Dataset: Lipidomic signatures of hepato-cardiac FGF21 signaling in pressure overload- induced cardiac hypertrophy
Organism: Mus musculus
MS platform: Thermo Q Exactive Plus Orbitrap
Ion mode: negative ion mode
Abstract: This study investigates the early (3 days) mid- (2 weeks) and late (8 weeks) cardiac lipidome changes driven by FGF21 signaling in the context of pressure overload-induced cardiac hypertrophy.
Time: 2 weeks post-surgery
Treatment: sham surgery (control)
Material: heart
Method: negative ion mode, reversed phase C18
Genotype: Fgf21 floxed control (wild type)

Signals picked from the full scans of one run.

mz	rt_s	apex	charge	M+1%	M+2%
796.5686	617	7.9e4	-	-	-
230.9880	617	6.7e4	-	-	-
259.9011	618	1.0e5	-	-	-
513.0193	618	7.8e4	-	-	-
262.9952	619	8.9e4	-	-	-
611.0343	619	8.4e4	-	-	-
333.0187	619	8.4e4	-	-	-
157.8997	619	7.4e4	-	-	-
471.0092	619	7.2e4	-	-	-
202.8564	619	7.1e4	-	-	-
201.8582	620	2.6e5	-	-	-
198.8636	620	1.3e5	-	-	-
905.4407	620	7.9e4	-	-	-
607.0230	620	6.4e4	-	-	-
940.4880	620	1.4e5	-	-	-
283.0014	620	1.1e5	-	-	-
321.0183	620	7.8e4	-	-	-
187.1060	620	6.8e4	-	-	-
363.0095	620	6.6e4	-	-	-
188.9971	621	1.4e5	-	-	-
860.5433	622	7.7e4	-	-	-
509.0243	622	7.2e4	-	-	-
212.9973	622	9.3e4	-	-	-
152.9958	622	8.7e4	-	-	-
395.0153	622	7.2e4	-	-	-
276.9917	623	8.5e4	-	-	-
369.0362	623	7.1e4	-	-	-
223.0194	623	6.8e4	-	-	-
301.9560	623	6.7e4	-	-	-
212.9102	624	2.7e5	-	-	-
818.5724	624	2.2e5	1	51	-
215.8454	624	1.4e5	-	-	-
341.0044	624	1.4e5	-	-	-
820.5859	624	1.3e5	1	81	-
368.9997	624	9.4e4	-	-	-
220.8869	625	2.6e5	-	-	-
222.8839	625	1.6e5	-	-	-
840.6135	625	1.2e5	1	48	-
246.9999	625	1.2e5	-	-	-
180.9883	625	9.7e4	-	-	-
